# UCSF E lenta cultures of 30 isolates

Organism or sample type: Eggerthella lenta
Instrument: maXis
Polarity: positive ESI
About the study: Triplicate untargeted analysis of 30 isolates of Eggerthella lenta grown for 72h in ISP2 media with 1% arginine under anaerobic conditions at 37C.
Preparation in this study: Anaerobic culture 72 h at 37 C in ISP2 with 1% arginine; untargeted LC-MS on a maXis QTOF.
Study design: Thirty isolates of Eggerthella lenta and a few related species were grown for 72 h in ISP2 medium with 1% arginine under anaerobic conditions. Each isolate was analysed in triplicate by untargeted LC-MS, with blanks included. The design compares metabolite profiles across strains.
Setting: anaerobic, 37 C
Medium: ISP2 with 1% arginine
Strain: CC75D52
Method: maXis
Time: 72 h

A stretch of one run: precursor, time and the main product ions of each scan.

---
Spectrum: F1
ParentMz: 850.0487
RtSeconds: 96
productMz: [175.9822,212.9172,228.9126,245.9384,246.9221,267.9969,299.9313,339.0224,341.9036,384.2008,390.7151,552.5471,563.9545,655.9738,675.9811,808.0021,809.0060,850.0443]
I: [4,7,7,9,5,5,9,5,4,4,4,4,5,10,17,100,9,8]

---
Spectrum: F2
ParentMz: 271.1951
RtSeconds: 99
productMz: [86.0966,98.0603,110.0703,112.0860,113.1052,138.1268,141.1018,166.1205,182.1653,183.1495,184.1537,210.1600,211.1436,212.1495,225.1703,242.1983,253.1670,271.1940]
I: [10,10,7,5,6,7,7,8,5,31,5,5,100,16,5,5,16,42]

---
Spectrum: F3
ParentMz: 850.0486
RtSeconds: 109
productMz: [155.9839,227.9303,232.9228,245.9313,249.9042,267.9319,299.9274,319.9412,359.9530,563.9717,580.7449,675.9886,693.9784,807.0738,808.0059,808.9997,848.4297,850.0522]
I: [5,11,6,5,4,4,8,5,5,7,4,10,8,5,100,29,4,15]

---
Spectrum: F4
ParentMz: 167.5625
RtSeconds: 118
productMz: [79.0527,81.0718,84.9594,98.9729,109.0646,110.0768,110.9716,122.9103,124.0767,125.9863,143.9921,149.0491,150.0512,150.0910,151.0204,156.0562,158.9952,165.0635]
I: [7,13,100,25,12,7,8,6,7,29,7,14,10,7,10,21,12,18]

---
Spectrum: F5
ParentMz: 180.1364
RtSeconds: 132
productMz: [84.0799,86.0959,101.1093,123.0452,129.1020,132.1013,147.1109,180.1342]
I: [100,78,3,4,28,3,11,12]

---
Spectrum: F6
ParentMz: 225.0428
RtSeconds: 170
productMz: [84.0776,133.0117,138.0898,146.0651,161.1127,164.9804,165.0486,180.0974,187.0520,191.0009,192.0008,192.9957,197.0220,207.0316,208.0306,209.0095,210.9920,225.0432]
I: [3,3,3,4,3,3,3,3,3,29,6,6,3,58,12,20,5,100]

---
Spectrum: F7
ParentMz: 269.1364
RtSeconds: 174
productMz: [86.0966,121.0822,135.0518,136.0586,186.0319,195.1129,197.0709,213.1225,227.0444,233.1060,233.1612,246.9966,250.1036,251.1186,253.0991,256.1270,265.1378,269.1370]
I: [6,4,3,4,4,4,5,4,4,4,3,3,3,4,4,5,3,100]

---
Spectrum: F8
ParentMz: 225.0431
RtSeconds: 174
productMz: [118.9979,163.9745,164.9860,179.1261,191.0009,192.0010,192.9778,207.0326,208.0328,209.0121,209.9475,210.0152,210.9972,225.0434]
I: [5,3,3,3,34,9,7,75,13,22,4,7,5,100]

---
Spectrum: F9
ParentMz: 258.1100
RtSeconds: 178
productMz: [81.0427,108.0437,110.0970,112.0217,120.0795,129.1058,133.0783,142.0644,181.0863,183.0990,208.0687,213.1053,228.1094,229.1135,241.1339,242.1371,243.9909,258.1086]
I: [7,7,9,9,7,7,7,9,11,16,9,9,13,9,9,8,7,100]

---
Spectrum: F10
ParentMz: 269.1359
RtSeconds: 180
productMz: [95.0888,99.0919,108.0836,120.0814,123.0806,131.0700,133.0517,136.0597,144.0914,151.1134,183.0442,188.0397,197.0693,197.1653,210.0910,225.0616,262.1649,269.1364]
I: [6,6,5,9,7,5,6,8,5,10,5,5,5,5,5,5,5,100]

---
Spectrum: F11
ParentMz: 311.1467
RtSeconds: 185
productMz: [95.0457,120.0803,121.0870,123.0401,131.0475,150.0947,164.0783,175.0843,181.0986,197.0707,201.0483,253.1376,263.0852,280.1234,295.1096,309.0923,309.1265,309.1736]
I: [61,66,48,79,59,49,60,49,71,63,51,47,80,63,52,47,73,100]

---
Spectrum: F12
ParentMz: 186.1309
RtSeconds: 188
productMz: [75.0268,95.0185,99.0768,107.0534,112.0110,117.0754,127.0937,137.0275,143.9951,145.1055,156.0688,163.1138,163.9423,164.1128,165.1372,169.0854,181.1260,186.1346]
I: [14,9,8,7,11,8,46,11,8,30,11,100,7,10,11,9,13,13]

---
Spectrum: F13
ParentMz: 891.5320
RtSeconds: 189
productMz: [120.0802,169.1384,197.1289,219.1521,239.1001,247.1433,261.1577,272.1575,295.1483,394.2148,507.2948,508.3004,620.3852,621.3959,622.3811,888.4250,889.4304,891.5308]
I: [98,15,25,30,11,73,19,25,12,30,48,19,100,40,15,14,13,28]

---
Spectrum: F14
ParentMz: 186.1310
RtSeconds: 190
productMz: [75.0258,83.0835,84.9570,91.0521,100.0624,114.9524,127.0916,141.0580,143.9962,145.1050,149.0422,163.1157,164.1173,168.0293,169.0137,177.9950,181.1241,186.1321]
I: [16,9,10,9,10,18,61,10,10,52,9,100,10,10,11,9,24,9]

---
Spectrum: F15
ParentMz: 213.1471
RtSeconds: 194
productMz: [81.0710,84.9564,91.0548,93.0704,109.0994,130.0501,131.1024,135.1161,141.0985,143.9995,149.1328,159.1180,167.1458,168.1429,189.0625,190.0243,202.0645,213.1464]
I: [9,8,13,18,9,13,7,7,7,10,15,8,13,7,7,7,7,100]

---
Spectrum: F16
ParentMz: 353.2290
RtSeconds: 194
productMz: [86.0982,97.0639,101.0583,109.1033,122.0006,137.0989,159.1436,181.0761,183.1245,190.0768,209.0732,227.9265,240.1017,265.1373,294.8027,351.1736,351.2188,353.2299]
I: [6,5,4,3,3,4,3,4,3,3,4,3,3,3,4,9,10,100]

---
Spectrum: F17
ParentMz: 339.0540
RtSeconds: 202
productMz: [82.0639,84.0793,111.0065,121.0998,129.0671,136.0374,143.0854,165.0472,166.0260,171.0491,191.1009,228.9212,238.9538,242.1271,279.1508,286.0394,337.1056,339.0515]
I: [9,12,12,8,10,9,9,9,9,9,8,8,8,9,17,8,11,100]

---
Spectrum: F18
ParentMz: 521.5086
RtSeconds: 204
productMz: [116.0547,120.9914,171.0335,173.0791,215.0615,229.9297,247.1007,277.1410,307.1165,368.1105,384.9027,442.4849,443.0068,498.4862,498.9984,507.4978,518.2682,519.1187]
I: [17,18,21,17,17,18,20,19,20,18,20,86,29,41,18,100,18,20]

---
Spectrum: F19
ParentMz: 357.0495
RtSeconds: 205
productMz: [86.0953,123.0394,143.0924,151.0951,179.1080,187.1495,202.1041,215.1148,230.0870,283.1128,294.9480,316.1346,324.9866,341.0183,342.0117,343.0031,355.1292,355.1675]
I: [19,18,26,17,21,17,22,20,20,19,25,22,41,100,46,35,18,24]

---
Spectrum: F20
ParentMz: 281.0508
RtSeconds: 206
productMz: [179.0014,191.0000,205.0175,207.0314,209.0099,221.0088,223.0265,224.0341,225.0195,225.0410,248.9885,249.9878,265.0193,266.0193,266.9980,267.9998,268.9975,281.0523]
I: [21,46,21,24,16,9,13,9,9,9,57,11,52,21,76,7,10,100]

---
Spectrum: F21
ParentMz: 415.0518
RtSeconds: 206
productMz: [91.0532,113.0583,130.0490,138.0711,147.0663,149.0971,192.1393,193.1364,252.1000,297.1095,299.0127,311.1334,353.2261,369.2095,387.2014,399.9024,413.2263,415.0531]
I: [6,6,5,4,6,5,4,3,4,4,5,4,4,6,7,5,4,100]

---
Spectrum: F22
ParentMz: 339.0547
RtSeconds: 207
productMz: [81.0343,96.0828,107.0445,123.0835,131.0883,139.0066,149.0539,156.1083,168.8576,193.0535,224.0334,228.1336,230.0820,234.0770,281.9989,337.1153,337.1567,339.0547]
I: [3,4,3,5,4,3,3,3,3,4,4,3,4,4,4,16,6,100]

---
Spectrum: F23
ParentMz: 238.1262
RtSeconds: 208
productMz: [76.0250,83.0871,85.0651,86.0961,114.1049,121.0981,126.9473,161.0209,176.1049,179.1055,190.0660,193.1065,206.0991,207.1056,209.1329,210.0830,220.1107,238.1259]
I: [7,8,8,7,8,7,9,8,11,7,12,11,14,7,7,8,12,100]

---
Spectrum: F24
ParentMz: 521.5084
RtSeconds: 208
productMz: [86.0954,95.0454,120.0789,132.1018,215.0311,229.9282,250.9083,251.0952,283.0613,289.1566,323.1795,445.2065,451.5036,498.4975,499.2422,499.5127,507.5034,519.2813]
I: [31,19,27,20,19,22,20,18,20,20,25,23,25,100,23,19,39,22]

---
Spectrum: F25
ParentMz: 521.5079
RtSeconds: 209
productMz: [81.0724,113.0536,120.0798,123.0406,148.0136,183.0644,229.9201,251.0451,260.9168,267.1310,338.1330,442.4871,453.9586,498.4940,498.9869,507.4976,508.5043,515.7441]
I: [27,31,28,32,27,36,41,36,28,30,29,60,32,100,32,48,29,30]

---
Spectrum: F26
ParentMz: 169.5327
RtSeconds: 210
productMz: [75.0265,109.0642,111.0501,111.0757,120.0577,123.0780,140.0147,149.0196,150.0171,151.1077,151.1510,157.0007,158.0230,158.9248,159.0235,166.0109,167.0307,168.0218]
I: [14,9,7,10,9,10,7,30,18,7,6,8,100,7,21,18,40,8]

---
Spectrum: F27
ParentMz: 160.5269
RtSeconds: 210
productMz: [75.0248,114.9507,121.0144,130.9823,132.9626,133.0146,140.0147,141.0057,148.9943,149.0196,149.0446,150.0086,150.9769,151.0210,158.0242,158.1712,159.0201]
I: [15,10,3,8,8,7,20,3,8,18,9,9,4,3,100,3,12]

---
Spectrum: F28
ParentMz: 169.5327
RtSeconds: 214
productMz: [75.0248,108.9969,109.0642,125.0645,130.9824,133.0117,140.0116,143.0803,149.0204,149.0451,150.0185,150.8152,151.0240,158.0255,159.0246,166.0097,166.9983,167.0296]
I: [6,7,24,7,12,12,10,6,16,10,13,7,6,100,13,8,8,70]

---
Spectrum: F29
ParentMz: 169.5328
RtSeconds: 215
productMz: [75.0260,114.9489,118.9955,130.9823,132.9588,135.1184,139.0050,140.0152,141.0096,149.0175,149.0445,150.0099,153.0249,158.0240,159.0204,166.0116,167.0289,168.0234]
I: [40,5,5,21,7,5,7,14,7,10,12,5,6,100,5,6,67,5]

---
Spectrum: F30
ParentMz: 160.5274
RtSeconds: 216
productMz: [75.0259,114.9520,130.9831,131.9795,132.9633,140.0146,149.0217,149.0455,150.0232,151.0244,158.0255,159.0240]
I: [24,18,4,4,6,22,22,10,3,6,100,14]

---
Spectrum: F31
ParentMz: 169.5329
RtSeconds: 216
productMz: [81.0700,84.9586,98.0601,109.0607,114.9514,137.0568,140.0146,141.0192,149.0198,150.0456,151.0192,151.0443,158.0253,159.0222,167.0042,167.0294,168.0269]
I: [3,3,3,4,14,4,13,6,11,7,5,3,100,14,5,57,17]

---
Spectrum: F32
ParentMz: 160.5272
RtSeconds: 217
productMz: [75.0269,110.9768,114.9516,130.9830,132.9620,133.0119,140.0137,148.9966,149.0195,149.0476,151.0264,158.0245,159.0238]
I: [14,4,5,6,7,4,16,4,21,4,5,100,25]

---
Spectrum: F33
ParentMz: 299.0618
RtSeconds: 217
productMz: [178.9647,207.0290,222.9353,223.0648,224.0286,225.0426,250.9690,251.9679,262.0284,265.0182,266.9997,268.9797,269.9788,278.9735,281.0529,285.0090,286.0174,299.0612]
I: [27,12,21,18,12,17,22,16,12,14,53,49,17,15,18,100,15,50]

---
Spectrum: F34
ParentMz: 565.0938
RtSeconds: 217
productMz: [114.9522,130.9833,148.9951,188.9729,246.9611,262.9921,279.0213,281.0048,297.0326,298.0322,315.0432,325.0276,326.0294,327.0247,371.0481,501.0790,502.0793,503.0775]
I: [16,23,10,10,8,16,58,9,57,11,28,100,13,10,9,29,8,8]

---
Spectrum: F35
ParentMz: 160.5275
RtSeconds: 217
productMz: [75.0255,76.0278,91.0537,105.0700,114.9511,130.9874,132.9626,133.0124,140.0137,141.0017,148.9955,149.0189,149.0418,150.0176,150.9716,158.0248,158.9878,159.0221]
I: [35,3,5,5,14,6,10,8,28,3,6,25,12,7,4,100,3,11]

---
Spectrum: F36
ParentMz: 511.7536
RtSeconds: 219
productMz: [98.9751,124.9908,133.1012,140.9852,152.9864,185.0098,189.1637,201.0076,219.0186,261.0305,279.0373,280.0635,481.0875,491.2392,491.7435,500.2451,500.7486,501.2448]
I: [6,6,6,6,7,14,7,13,7,8,12,13,11,28,6,100,57,25]

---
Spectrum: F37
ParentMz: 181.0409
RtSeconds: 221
productMz: [75.0260,114.9516,115.9508,123.0824,130.9813,132.9617,133.0137,140.0142,149.0203,149.0437,150.0159,151.0248,158.0245,159.0231,167.0302,168.0249,170.0334]
I: [25,13,3,4,10,7,8,18,28,4,5,6,100,13,57,8,3]

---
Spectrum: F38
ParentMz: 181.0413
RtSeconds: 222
productMz: [75.0257,114.9530,130.9837,133.0129,140.0156,149.0198,149.0450,150.0177,158.0247,159.0220,167.0298,168.0293]
I: [7,7,3,3,13,29,4,5,100,12,48,8]

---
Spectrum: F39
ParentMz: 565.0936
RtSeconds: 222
productMz: [114.9504,130.9832,148.9940,188.9709,224.9951,262.9835,279.0258,281.0012,297.0322,298.0261,299.0160,315.0448,325.0252,326.0284,327.0222,501.0815,502.0789,563.3727]
I: [27,26,16,22,12,13,40,26,70,14,13,27,100,46,21,38,16,20]

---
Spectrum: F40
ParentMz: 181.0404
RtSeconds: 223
productMz: [75.0251,114.9522,140.0133,149.0202,150.0178,158.0244,159.0231,167.0303,168.0292]
I: [7,6,15,23,4,100,10,50,7]

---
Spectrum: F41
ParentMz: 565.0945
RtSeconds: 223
productMz: [123.0405,130.9850,188.9687,262.9903,279.0266,280.0241,281.0016,297.0305,298.0342,299.0147,299.0338,315.0449,317.0377,325.0262,501.0849,502.0776,533.7761,563.3832]
I: [11,45,20,21,57,22,22,100,47,16,13,33,26,90,21,21,13,45]

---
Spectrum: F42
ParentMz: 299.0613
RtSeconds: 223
productMz: [178.9650,192.9819,196.9756,222.9380,223.0630,250.9677,251.9687,266.9987,267.9996,268.9782,269.9805,270.9772,278.9738,281.0505,285.0104,286.0096,287.0112,299.0629]
I: [22,8,7,10,7,28,6,50,18,38,12,8,11,7,100,27,9,13]

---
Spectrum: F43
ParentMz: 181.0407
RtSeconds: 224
productMz: [75.0249,114.9510,130.9821,140.0141,148.9982,149.0189,149.0415,151.0185,158.0251,159.0210,167.0289,168.0255,172.9409,174.9166]
I: [16,8,9,14,4,21,5,5,100,6,27,4,4,3]

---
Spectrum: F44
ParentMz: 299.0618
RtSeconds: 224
productMz: [178.9650,192.9803,196.9767,206.9984,222.9386,240.9449,248.9894,250.9690,251.9699,266.9986,268.0014,268.9782,269.9823,278.9751,285.0101,286.0087,287.0075,299.0616]
I: [20,13,7,6,10,6,6,29,9,42,13,43,10,9,100,20,8,12]

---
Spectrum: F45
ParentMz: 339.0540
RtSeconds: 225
productMz: [113.0579,178.9616,190.0062,196.9729,207.0334,207.9985,222.9396,250.9724,251.9629,261.1512,267.0021,268.9791,279.1695,280.9521,285.0124,287.0165,337.1108,339.0587]
I: [27,36,16,18,17,20,16,35,20,18,49,43,15,19,77,23,42,100]

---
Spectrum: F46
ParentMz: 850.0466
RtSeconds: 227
productMz: [175.9885,192.9526,225.9323,228.9111,230.0140,233.0902,234.9657,235.0710,245.9362,246.9291,279.0187,377.2159,675.9758,807.9997,809.0020,810.0446,847.9075,850.0391]
I: [9,7,8,8,7,6,8,6,12,8,7,8,12,100,23,7,9,9]

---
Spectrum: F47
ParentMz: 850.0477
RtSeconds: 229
productMz: [165.9453,227.9237,229.8128,229.9219,246.9180,248.9174,299.9300,302.1133,316.9815,471.9624,543.9644,563.9606,655.9781,675.9882,808.0074,809.0045,810.0325,850.0391]
I: [7,13,6,8,8,7,8,8,7,8,8,7,7,7,100,37,6,8]

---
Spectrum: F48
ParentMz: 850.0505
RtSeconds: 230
productMz: [139.0085,152.9859,154.9978,197.0293,225.9281,227.9266,228.9073,317.9451,523.9552,543.9564,563.9594,655.9696,675.9726,680.9931,693.9858,807.9990,808.9914,811.4330]
I: [6,5,5,5,5,7,6,5,7,10,6,9,16,6,6,100,11,6]

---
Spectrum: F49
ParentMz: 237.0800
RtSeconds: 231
productMz: [120.0797,133.0139,151.0242,167.0527,191.0004,193.0153,194.0148,194.9921,209.0118,210.0103,211.0286,212.0266,213.0232,221.0515,225.0430,226.0464,227.0237,237.0817]
I: [7,9,8,8,22,100,16,8,67,7,56,7,6,22,66,13,38,77]

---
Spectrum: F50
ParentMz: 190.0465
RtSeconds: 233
productMz: [75.0250,114.9503,131.9961,132.9623,135.1166,141.0041,143.0015,148.0060,149.0456,152.0576,159.0149,166.0081,167.0146,168.0220,168.9882,172.9895,174.9155,175.0786]
I: [33,25,66,70,28,61,35,34,96,26,100,52,39,89,26,28,38,30]

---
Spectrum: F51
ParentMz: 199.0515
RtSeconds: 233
productMz: [114.9533,117.9501,131.0088,131.9966,132.9635,141.0028,150.0090,158.0310,159.0149,170.9590,174.9221,176.0356,188.9705,189.9691,190.9509,191.9487,192.9277,199.0541]
I: [38,10,10,12,17,13,40,19,35,16,41,17,100,13,97,9,12,18]

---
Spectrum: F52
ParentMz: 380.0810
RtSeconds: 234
productMz: [114.9521,130.9813,188.9706,206.9795,207.0301,244.0197,251.0436,252.0311,253.0226,254.0172,255.0026,260.0512,261.0391,262.0312,269.0530,270.0421,278.0593,378.2231]
I: [15,21,35,35,28,15,18,37,54,28,22,59,48,28,100,16,45,37]

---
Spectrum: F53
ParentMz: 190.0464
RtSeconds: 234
productMz: [114.9506,131.9983,132.9624,141.0036,148.0642,149.0427,150.0088,150.9699,151.0255,159.0122,162.2057,168.0191,169.0212,172.9411,176.0404,179.0440,180.0281,188.0445]
I: [63,48,46,25,28,100,54,25,37,99,34,91,34,25,28,35,24,27]

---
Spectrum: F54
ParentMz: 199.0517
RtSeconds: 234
productMz: [114.9510,132.0010,132.9882,141.0041,150.0099,159.0132,163.0096,165.1054,168.0204,168.0690,174.9150,176.0333,176.9149,188.9714,190.9502,191.0078,191.9478,192.9269]
I: [24,20,15,23,23,36,10,9,66,9,20,10,11,100,61,9,11,17]

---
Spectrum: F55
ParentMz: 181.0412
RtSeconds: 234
productMz: [75.0255,91.0572,114.9523,123.0809,130.9833,132.9622,140.0141,141.0047,141.9574,149.0213,150.0108,158.0244,158.9240,159.0162,160.0217,167.0292,168.0200,174.9209]
I: [13,14,36,9,8,15,20,15,11,16,13,100,10,39,8,76,59,9]

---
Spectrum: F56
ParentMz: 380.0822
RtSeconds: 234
productMz: [75.0290,114.9497,158.0252,188.9696,206.9814,207.0302,225.0523,232.0404,248.9356,252.0339,260.0473,261.0385,262.0183,269.0587,278.0558,279.0653,360.0256,378.2139]
I: [27,22,41,27,47,31,24,21,18,43,100,43,23,47,25,24,28,31]

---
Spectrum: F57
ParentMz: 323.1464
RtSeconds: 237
productMz: [80.9474,114.9502,123.0409,123.1170,130.9856,148.9917,159.0339,188.9684,251.1316,279.0201,281.0039,297.0304,298.0363,315.0412,316.0468,317.0227,321.1993,323.1471]
I: [3,3,3,3,2,3,2,4,4,7,3,28,4,23,2,5,3,100]

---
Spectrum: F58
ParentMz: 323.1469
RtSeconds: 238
productMz: [123.1224,130.9819,140.0573,147.0509,148.9927,152.0052,193.0835,206.9784,251.1277,274.1302,279.0186,280.0229,297.0330,298.0327,315.0449,321.2084,321.2336,323.1476]
I: [4,3,2,2,2,2,4,3,3,2,10,3,21,3,13,3,3,100]

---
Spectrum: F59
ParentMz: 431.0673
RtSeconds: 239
productMz: [91.0589,123.0419,123.1137,125.0558,194.0902,199.0874,296.9213,324.0119,326.9633,327.9684,328.9660,344.9759,345.9721,346.9771,387.2357,415.0347,416.0439,429.2848]
I: [25,19,12,12,13,12,13,13,87,42,17,65,14,20,27,72,19,100]

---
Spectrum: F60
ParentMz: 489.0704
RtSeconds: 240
productMz: [87.1000,98.9750,110.0703,125.0956,188.9669,193.0782,255.0811,267.1237,285.1257,315.0442,347.9713,360.0544,429.1574,451.0755,472.0768,486.1137,487.1143,489.0720]
I: [6,8,5,8,5,5,9,5,5,6,5,6,5,5,6,7,10,100]
